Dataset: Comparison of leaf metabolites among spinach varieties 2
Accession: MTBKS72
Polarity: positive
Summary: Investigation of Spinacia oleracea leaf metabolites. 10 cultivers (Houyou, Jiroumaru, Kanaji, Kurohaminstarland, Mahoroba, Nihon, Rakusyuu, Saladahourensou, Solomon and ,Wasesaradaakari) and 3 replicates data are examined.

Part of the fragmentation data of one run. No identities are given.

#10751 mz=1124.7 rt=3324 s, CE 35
mz,RA
863.6,22
994.7,68
995.7,64
1037.6,34
1038.6,38
1065.6,982
1066.6,999
1095.6,33
1096.7,35
1105.7,227
1106.7,263

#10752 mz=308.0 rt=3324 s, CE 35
mz,RA
175.0,93
180.1,40
202.0,317
208.1,70
209.1,86
216.2,21
223.0,21
238.1,27
244.0,847
245.2,132
266.1,477
280.0,999

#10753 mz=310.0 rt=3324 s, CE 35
mz,RA
175.1,26
177.0,41
180.1,33
202.0,72
204.1,184
208.1,39
209.1,48
211.0,33
244.2,269
245.2,52
246.1,555
247.0,82
268.0,543
282.0,999

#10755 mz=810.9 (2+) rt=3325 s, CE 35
mz,RA
665.9,71
666.5,73
680.0,522
680.9,64
722.7,121
736.6,999
737.4,113
788.1,181
793.5,81
801.7,60
1065.5,78
1164.5,194
1165.5,91
1221.6,72

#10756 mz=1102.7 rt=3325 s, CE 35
mz,RA
339.2,61
485.4,239
486.3,163
607.3,89
647.3,295
648.3,226
665.3,999
666.3,740
891.4,60
892.4,144
1043.6,110
1044.5,146
1083.5,134
1084.6,354

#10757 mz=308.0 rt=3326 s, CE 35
mz,RA
175.0,90
180.1,20
202.0,312
208.1,66
209.2,105
223.0,32
238.0,22
244.0,846
245.1,119
266.0,533
280.0,999

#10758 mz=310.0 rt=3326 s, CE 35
mz,RA
177.0,53
202.0,92
204.0,211
208.1,55
209.1,53
210.1,31
240.1,38
244.1,279
245.1,68
246.0,557
247.1,65
267.9,488
281.3,52
282.1,999

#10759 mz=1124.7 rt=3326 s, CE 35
mz,RA
994.5,39
995.7,65
1038.0,21
1038.6,36
1065.7,383
1066.6,999
1096.7,36
1105.8,105
1106.8,225

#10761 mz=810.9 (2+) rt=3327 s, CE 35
mz,RA
666.1,172
680.0,520
681.0,48
722.6,130
727.7,56
736.6,999
737.4,141
788.0,188
793.2,125
994.5,46
1065.5,78
1164.5,173
1165.6,140
1221.6,72

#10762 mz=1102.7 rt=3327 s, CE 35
mz,RA
485.3,200
486.3,138
487.2,84
608.4,93
647.4,315
648.4,235
665.3,999
666.4,972
892.5,135
893.4,87
1043.6,118
1044.5,310
1083.7,139
1084.7,395

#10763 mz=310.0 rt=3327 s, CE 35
mz,RA
175.1,25
177.0,53
202.0,104
203.9,188
208.1,50
209.2,61
211.1,30
240.0,27
244.0,240
245.2,70
246.1,489
247.2,82
268.0,504
282.1,999

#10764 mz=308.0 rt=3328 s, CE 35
mz,RA
174.9,83
180.1,27
202.0,243
208.2,81
209.1,88
223.1,24
244.0,698
245.1,99
266.1,496
280.1,999

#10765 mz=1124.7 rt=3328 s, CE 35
mz,RA
863.6,27
994.6,68
995.7,73
1037.7,40
1038.7,40
1065.7,942
1066.6,999
1095.6,33
1096.8,44
1105.7,225
1106.7,274

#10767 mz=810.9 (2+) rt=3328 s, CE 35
mz,RA
666.0,201
679.8,342
680.5,221
722.7,129
736.5,999
737.5,155
787.9,183
788.7,109
793.2,107
1065.4,79
1066.6,72
1164.6,167
1165.6,101
1221.6,67

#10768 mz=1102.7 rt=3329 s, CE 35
mz,RA
485.3,222
486.3,198
608.4,118
647.3,294
648.3,431
665.3,886
666.4,999
891.4,65
892.5,147
971.6,67
989.4,83
1044.4,291
1083.9,192
1084.6,510

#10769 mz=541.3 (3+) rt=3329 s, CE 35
mz,RA
491.6,98
497.9,31
509.8,125
526.0,76
680.3,52
736.3,127
736.9,999

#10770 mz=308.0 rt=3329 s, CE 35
mz,RA
175.0,89
180.1,29
201.9,275
208.1,58
209.2,94
223.0,22
238.0,23
244.0,820
245.1,111
266.1,499
280.0,999

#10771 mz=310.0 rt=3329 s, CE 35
mz,RA
175.0,37
177.0,71
202.0,97
204.0,202
208.1,41
209.1,64
210.1,34
244.1,272
245.1,87
246.1,594
247.2,72
268.0,564
281.2,70
282.0,999

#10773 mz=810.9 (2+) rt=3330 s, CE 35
mz,RA
666.1,117
680.1,478
680.9,64
722.6,112
727.6,51
736.6,999
737.5,100
787.9,135
788.5,74
793.1,63
1065.6,60
1164.5,185
1165.6,97
1221.8,73

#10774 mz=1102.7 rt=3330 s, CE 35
mz,RA
339.2,83
485.3,234
486.3,154
504.3,64
607.3,82
608.3,67
647.3,285
648.4,250
665.3,999
666.4,919
892.3,158
1044.5,269
1083.5,125
1084.6,397

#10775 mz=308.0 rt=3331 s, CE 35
mz,RA
175.0,93
180.1,37
202.1,309
208.1,69
209.1,89
216.1,24
223.0,31
238.1,36
244.1,894
245.1,106
266.0,467
280.0,999

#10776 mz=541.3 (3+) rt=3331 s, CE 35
mz,RA
482.3,23
491.5,135
498.1,76
509.8,100
525.3,20
526.0,71
583.1,25
626.4,25
680.2,54
736.5,445
737.1,999

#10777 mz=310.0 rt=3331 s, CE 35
mz,RA
175.0,23
177.0,50
202.0,82
204.0,190
208.1,60
209.1,61
210.2,24
211.1,42
244.1,291
245.1,61
246.1,579
247.1,72
267.9,535
282.0,999

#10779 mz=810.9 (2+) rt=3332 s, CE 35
mz,RA
666.1,140
679.9,323
680.5,276
722.7,138
736.6,999
737.5,97
788.2,209
793.3,91
801.7,54
994.5,55
1065.5,75
1164.6,180
1165.6,90
1221.5,59

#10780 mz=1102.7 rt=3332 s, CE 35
mz,RA
485.4,220
486.4,198
607.4,96
608.4,87
647.3,267
648.4,242
665.3,999
666.3,915
746.1,105
892.4,199
989.5,75
1044.5,350
1083.6,163
1084.7,564

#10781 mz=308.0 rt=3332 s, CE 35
mz,RA
175.1,76
180.0,25
202.0,277
208.0,88
209.0,78
216.1,25
223.1,22
238.0,28
244.1,864
245.1,138
265.9,494
280.0,999

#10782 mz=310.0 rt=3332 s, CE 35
mz,RA
177.1,71
180.1,29
202.0,92
204.1,198
208.1,51
209.1,57
211.1,28
239.9,27
244.1,302
245.2,64
246.1,586
247.1,98
268.0,588
282.0,999

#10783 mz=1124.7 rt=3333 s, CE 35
mz,RA
863.5,21
994.6,49
995.7,65
1037.7,29
1038.6,41
1065.7,562
1066.6,999
1067.6,22
1095.7,23
1096.6,38
1105.7,161
1106.7,260

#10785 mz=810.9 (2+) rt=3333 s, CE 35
mz,RA
666.1,122
680.1,474
722.4,77
723.2,68
727.7,50
736.6,999
737.5,109
788.1,190
793.3,89
801.7,69
1065.5,63
1164.6,156
1165.6,91
1221.6,57

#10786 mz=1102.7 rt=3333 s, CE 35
mz,RA
339.3,93
485.4,174
486.3,261
607.3,88
608.3,105
647.3,197
648.4,264
665.3,827
666.3,999
892.4,178
893.4,74
1044.5,299
1084.0,113
1084.7,540

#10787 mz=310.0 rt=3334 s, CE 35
mz,RA
175.1,30
177.1,50
202.0,107
203.9,173
208.1,62
209.1,72
211.2,40
240.0,34
244.1,291
245.2,68
246.0,643
247.0,82
268.0,563
282.0,999

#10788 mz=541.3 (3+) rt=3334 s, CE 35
mz,RA
491.6,116
498.0,32
509.7,57
524.8,21
525.9,75
626.4,22
680.2,38
736.8,999
737.5,208

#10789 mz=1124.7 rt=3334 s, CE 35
mz,RA
863.5,22
898.6,22
994.6,65
995.7,59
1037.6,26
1038.7,36
1065.7,799
1066.6,999
1095.7,21
1096.7,40
1105.6,172
1106.6,259

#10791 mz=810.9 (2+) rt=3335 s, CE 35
mz,RA
666.1,121
679.8,251
680.5,307
722.6,167
727.7,55
736.6,999
737.4,117
788.1,170
793.2,91
801.6,61
1065.4,82
1164.6,170
1165.6,121
1221.6,66

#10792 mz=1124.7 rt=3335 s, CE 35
mz,RA
863.6,26
994.6,77
995.6,71
1037.6,34
1038.6,28
1065.7,999
1066.6,987
1095.7,36
1096.6,36
1105.7,227
1106.7,244

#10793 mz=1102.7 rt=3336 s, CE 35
mz,RA
339.3,79
485.3,265
486.3,177
607.4,82
608.4,77
647.3,304
648.4,219
665.3,999
666.3,699
892.4,143
1043.3,78
1044.5,209
1083.7,235
1084.6,325

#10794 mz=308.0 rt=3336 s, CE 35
mz,RA
175.0,93
180.1,33
201.9,268
208.0,79
209.0,80
216.1,25
238.2,22
244.1,839
245.2,108
266.0,533
280.0,999

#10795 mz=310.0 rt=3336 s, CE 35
mz,RA
177.1,52
201.9,96
204.1,185
208.1,57
209.1,61
211.1,44
225.0,33
240.0,28
244.1,252
245.3,88
246.1,539
247.1,87
268.0,526
282.0,999

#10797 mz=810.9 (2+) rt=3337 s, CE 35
mz,RA
666.1,304
679.9,500
680.6,520
722.7,277
728.2,73
736.3,886
737.1,999
788.1,290
793.4,168
994.5,72
1065.5,124
1164.5,288
1165.6,208
1221.6,129

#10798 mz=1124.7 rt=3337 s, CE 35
mz,RA
863.5,25
864.6,21
994.6,62
995.6,73
1037.6,35
1038.6,47
1065.7,905
1066.7,999
1067.6,25
1095.7,34
1096.7,40
1105.7,176
1106.7,261

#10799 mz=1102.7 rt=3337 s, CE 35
mz,RA
485.4,170
486.4,186
504.2,62
607.5,72
608.4,66
647.3,247
648.3,248
665.3,999
666.3,861
892.5,97
971.5,98
1044.5,187
1083.7,107
1084.7,386

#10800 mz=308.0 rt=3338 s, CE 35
mz,RA
175.0,80
180.1,27
202.0,285
208.1,72
209.0,63
216.0,22
237.9,24
244.1,804
245.1,126
266.0,511
280.0,999

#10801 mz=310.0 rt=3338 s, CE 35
mz,RA
175.1,31
177.0,43
201.9,108
204.0,201
208.1,54
209.1,70
211.2,34
244.1,310
245.2,97
246.1,568
247.1,78
267.9,563
281.2,81
282.0,999

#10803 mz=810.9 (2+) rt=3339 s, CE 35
mz,RA
666.1,118
680.1,617
722.6,176
727.7,60
736.6,999
737.5,122
788.2,187
793.3,84
801.7,62
1065.5,68
1164.6,200
1165.6,91
1221.5,55
1222.6,70

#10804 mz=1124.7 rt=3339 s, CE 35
mz,RA
863.6,21
994.7,37
995.6,69
1038.6,35
1065.6,473
1066.6,999
1096.7,35
1105.6,104
1106.7,257

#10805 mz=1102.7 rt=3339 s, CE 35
mz,RA
485.2,148
486.2,222
487.4,68
607.4,105
608.4,64
647.3,271
648.3,303
665.3,747
666.3,999
892.4,176
893.6,69
971.5,107
1044.5,262
1084.5,540

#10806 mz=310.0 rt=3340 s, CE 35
mz,RA
177.1,62
201.9,78
204.0,208
208.2,42
209.1,59
210.1,32
211.1,25
225.1,23
244.1,303
245.2,50
246.0,575
247.1,111
268.0,490
282.0,999

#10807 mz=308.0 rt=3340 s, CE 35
mz,RA
175.1,84
180.1,31
201.9,310
208.1,73
209.1,107
216.1,32
223.1,28
238.1,21
244.0,859
245.1,116
265.9,575
280.0,999

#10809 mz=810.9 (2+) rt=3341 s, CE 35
mz,RA
666.1,122
680.1,474
681.0,39
722.5,65
723.1,72
727.7,40
736.7,999
788.1,190
793.7,57
994.5,45
1065.5,82
1164.6,158
1165.6,90
1221.7,69

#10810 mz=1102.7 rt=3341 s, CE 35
mz,RA
339.2,90
485.4,145
486.4,186
487.2,86
607.3,109
608.4,93
647.3,277
648.3,288
665.3,805
666.4,999
892.4,102
1044.5,168
1084.0,169
1084.7,326

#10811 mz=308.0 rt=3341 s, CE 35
mz,RA
175.0,85
180.2,39
202.0,257
208.1,69
209.1,82
223.1,25
238.1,29
244.1,807
245.2,124
265.9,475
280.0,999

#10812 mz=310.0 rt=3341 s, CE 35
mz,RA
175.0,31
177.0,46
202.0,80
204.0,211
208.2,47
209.1,58
211.2,33
239.9,28
244.1,267
245.2,63
246.1,504
247.1,89
268.0,531
282.0,999

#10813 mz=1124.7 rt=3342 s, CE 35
mz,RA
994.6,20
995.7,71
1038.6,36
1065.6,295
1066.6,999
1067.6,39
1096.7,31
1105.6,48
1106.6,290

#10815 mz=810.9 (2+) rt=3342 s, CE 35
mz,RA
665.9,104
680.1,497
681.0,52
722.7,117
736.6,999
737.4,78
787.9,115
788.6,94
793.3,74
994.5,50
1065.5,65
1164.5,185
1165.5,78
1221.5,66

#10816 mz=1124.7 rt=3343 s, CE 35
mz,RA
863.6,22
994.6,73
995.7,67
1037.7,31
1038.7,37
1065.7,891
1066.6,999
1095.6,33
1096.6,38
1105.7,208
1106.7,254

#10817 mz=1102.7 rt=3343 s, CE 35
mz,RA
339.2,97
485.3,181
486.3,246
607.4,101
647.3,280
648.3,257
665.3,999
666.4,786
891.6,77
892.4,106
1043.4,132
1044.5,211
1083.6,155
1084.7,382

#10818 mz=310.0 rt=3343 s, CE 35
mz,RA
177.1,54
201.9,87
204.0,216
208.0,45
209.1,60
210.1,57
225.0,29
240.0,33
244.2,299
245.1,76
246.1,643
247.1,98
267.9,616
282.0,999

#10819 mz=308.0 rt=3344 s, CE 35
mz,RA
175.1,80
180.0,33
202.0,283
208.1,75
209.1,95
216.2,39
238.1,34
244.1,953
245.2,126
266.0,573
280.0,999

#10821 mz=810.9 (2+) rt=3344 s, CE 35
mz,RA
666.0,162
679.8,265
680.5,274
722.6,142
727.6,64
736.6,999
737.4,112
788.0,165
793.3,55
1065.5,67
1066.5,42
1164.5,137
1165.5,96
1221.6,56

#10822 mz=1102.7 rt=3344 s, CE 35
mz,RA
339.2,71
485.3,234
486.3,195
607.3,78
608.3,80
647.3,287
648.4,270
665.3,808
666.4,999
892.4,118
893.4,83
1044.6,192
1083.9,144
1084.8,365

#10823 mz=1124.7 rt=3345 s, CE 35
mz,RA
863.4,20
864.5,24
994.5,33
995.6,64
1037.7,22
1038.7,41
1065.7,445
1066.6,999
1096.7,34
1105.7,96
1106.7,250

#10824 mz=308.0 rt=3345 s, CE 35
mz,RA
175.1,96
180.1,39
201.9,295
208.1,72
209.1,93
238.0,31
244.1,826
245.2,118
266.0,475
280.0,999

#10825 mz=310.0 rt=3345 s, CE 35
mz,RA
175.0,27
176.9,77
202.0,106
204.0,199
208.1,54
209.1,57
211.2,35
240.0,30
244.1,308
245.3,77
246.1,598
247.2,107
268.0,574
282.0,999

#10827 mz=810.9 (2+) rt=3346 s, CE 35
mz,RA
665.8,70
666.5,48
680.1,490
722.6,140
727.8,67
736.6,999
737.5,64
788.2,180
793.2,78
1065.5,68
1164.5,161
1165.6,102
1221.6,58
1222.5,46

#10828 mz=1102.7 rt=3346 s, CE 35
mz,RA
339.2,87
485.3,174
486.3,224
607.3,102
608.3,82
647.3,267
648.4,288
665.2,822
666.3,999
834.8,58
892.5,168
971.5,84
1044.5,284
1084.7,330

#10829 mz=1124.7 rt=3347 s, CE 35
mz,RA
994.6,49
995.7,66
1037.6,24
1038.6,37
1065.6,649
1066.6,999
1096.7,32
1105.7,149
1106.7,231

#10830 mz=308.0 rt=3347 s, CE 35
mz,RA
175.0,87
180.0,40
202.0,270
208.1,59
209.1,90
244.1,869
245.1,126
265.9,574
280.0,999

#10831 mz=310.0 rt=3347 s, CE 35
mz,RA
175.0,46
177.1,61
202.0,94
204.0,180
208.1,56
209.1,64
210.1,29
211.2,44
244.1,301
245.2,55
246.1,582
247.1,89
267.9,538
282.0,999

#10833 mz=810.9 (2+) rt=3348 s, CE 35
mz,RA
666.1,124
680.1,516
681.0,46
722.6,125
727.8,59
736.6,999
737.4,83
788.1,156
793.3,75
801.7,42
1065.5,85
1164.5,162
1165.5,81
1221.5,61

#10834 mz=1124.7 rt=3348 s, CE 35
mz,RA
994.6,65
995.7,75
1037.7,32
1038.6,34
1065.6,802
1066.6,999
1095.6,31
1096.7,35
1105.7,186
1106.6,253

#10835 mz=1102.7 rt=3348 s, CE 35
mz,RA
485.3,209
486.3,220
607.3,117
608.5,68
647.3,244
648.3,229
665.3,999
666.4,768
892.4,140
989.5,69
1043.4,89
1044.4,198
1083.5,131
1084.6,454

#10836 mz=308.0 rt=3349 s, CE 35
mz,RA
175.0,105
180.1,31
202.0,293
208.1,80
209.2,81
216.2,27
238.2,29
244.1,869
245.1,128
266.0,495
280.0,999

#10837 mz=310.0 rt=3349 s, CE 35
mz,RA
175.0,37
177.1,60
202.0,95
204.1,187
208.1,52
209.1,70
210.2,27
240.1,30
244.1,259
245.2,59
246.1,538
247.1,85
268.0,516
282.0,999

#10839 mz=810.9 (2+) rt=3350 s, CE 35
mz,RA
665.8,114
666.5,150
680.2,999
722.6,234
728.0,111
736.3,984
737.0,976
787.9,138
788.6,154
793.2,136
1065.5,149
1164.5,288
1165.6,142
1221.6,119

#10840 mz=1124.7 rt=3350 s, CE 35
mz,RA
863.6,22
864.6,22
898.5,24
994.5,67
995.6,73
1037.6,23
1038.7,46
1065.7,796
1066.6,999
1095.7,24
1096.7,44
1105.7,166
1106.7,261

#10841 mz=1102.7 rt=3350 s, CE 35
mz,RA
485.4,364
486.3,202
607.3,86
608.4,101
647.3,375
648.3,301
665.4,999
666.3,963
892.4,185
971.5,99
1043.6,121
1044.6,228
1083.7,131
1084.7,456

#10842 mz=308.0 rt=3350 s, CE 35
mz,RA
175.0,77
180.1,27
202.1,316
208.0,106
209.1,88
216.0,30
238.0,28
244.0,846
245.1,115
265.9,523
280.0,999

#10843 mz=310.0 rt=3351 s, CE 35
mz,RA
174.9,32
177.1,58
201.9,102
204.0,204
208.1,53
209.0,75
210.0,28
240.1,24
244.1,244
245.3,65
246.0,524
247.0,85
267.9,617
282.1,999

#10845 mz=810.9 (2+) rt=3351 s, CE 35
mz,RA
666.1,210
680.2,799
722.7,245
727.7,83
736.3,999
737.0,784
787.9,161
788.5,146
793.2,106
1065.4,91
1164.5,271
1165.6,130
1221.5,92
1222.6,74

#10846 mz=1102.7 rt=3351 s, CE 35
mz,RA
339.3,69
485.3,213
486.4,192
607.4,107
608.3,65
647.4,251
648.4,270
665.3,999
666.4,982
892.4,129
971.4,77
1044.5,246
1083.7,97
1084.6,400

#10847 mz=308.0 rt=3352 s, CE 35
mz,RA
175.1,78
180.1,20
202.0,268
208.2,76
209.1,79
216.1,23
238.1,22
244.1,792
245.1,148
266.0,485
280.0,999

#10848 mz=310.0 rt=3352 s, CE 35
mz,RA
175.0,28
177.0,55
202.1,88
204.1,208
208.1,51
209.2,77
210.1,32
240.0,35
244.1,316
245.3,57
246.1,643
247.2,94
268.0,624
282.0,999

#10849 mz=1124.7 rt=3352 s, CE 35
mz,RA
863.7,25
994.7,59
995.6,69
1037.6,37
1038.7,23
1065.7,824
1066.6,999
1095.6,30
1096.6,41
1105.6,176
1106.7,253

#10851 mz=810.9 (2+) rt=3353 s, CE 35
mz,RA
665.8,84
680.1,492
680.9,47
722.7,157
727.7,64
736.6,999
737.5,71
788.1,177
793.7,67
1065.4,67
1066.5,48
1164.5,154
1165.6,83
1221.6,58

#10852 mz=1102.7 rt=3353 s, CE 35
mz,RA
485.4,225
486.3,198
608.4,102
647.3,205
648.4,254
665.3,836
666.3,999
892.4,195
893.4,88
989.5,74
1043.8,91
1044.5,146
1083.6,92
1084.7,456

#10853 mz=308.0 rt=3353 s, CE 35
mz,RA
174.9,80
180.2,40
202.0,276
208.1,70
209.1,92
216.0,22
223.1,23
238.1,29
244.0,920
245.0,124
265.9,525
280.1,999

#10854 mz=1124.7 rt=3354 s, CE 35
mz,RA
863.5,30
898.6,21
994.6,74
995.7,67
1037.7,25
1038.7,30
1065.7,812
1066.6,999
1067.6,23
1095.7,27
1096.6,36
1105.7,192
1106.6,269

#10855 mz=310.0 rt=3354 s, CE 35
mz,RA
175.0,35
177.0,75
202.1,96
204.0,236
208.0,63
209.1,70
210.2,34
244.1,301
245.2,46
246.1,561
247.2,83
268.0,598
281.4,58
282.0,999

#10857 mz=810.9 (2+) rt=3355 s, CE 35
mz,RA
665.8,104
680.1,598
680.9,62
722.5,92
736.6,999
737.5,88
787.8,105
788.6,111
793.2,93
1065.5,72
1164.5,199
1165.6,93
1221.6,67
1222.6,52

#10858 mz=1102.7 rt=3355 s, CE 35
mz,RA
339.3,89
485.4,238
486.2,257
487.3,90
647.3,322
648.3,309
665.3,999
666.3,925
892.4,145
893.4,115
1043.4,86
1044.6,248
1083.8,143
1084.7,504

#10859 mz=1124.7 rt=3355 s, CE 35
mz,RA
864.6,23
994.6,46
995.6,72
1038.6,39
1065.7,658
1066.6,999
1067.6,22
1095.7,24
1096.6,34
1105.6,133
1106.7,261
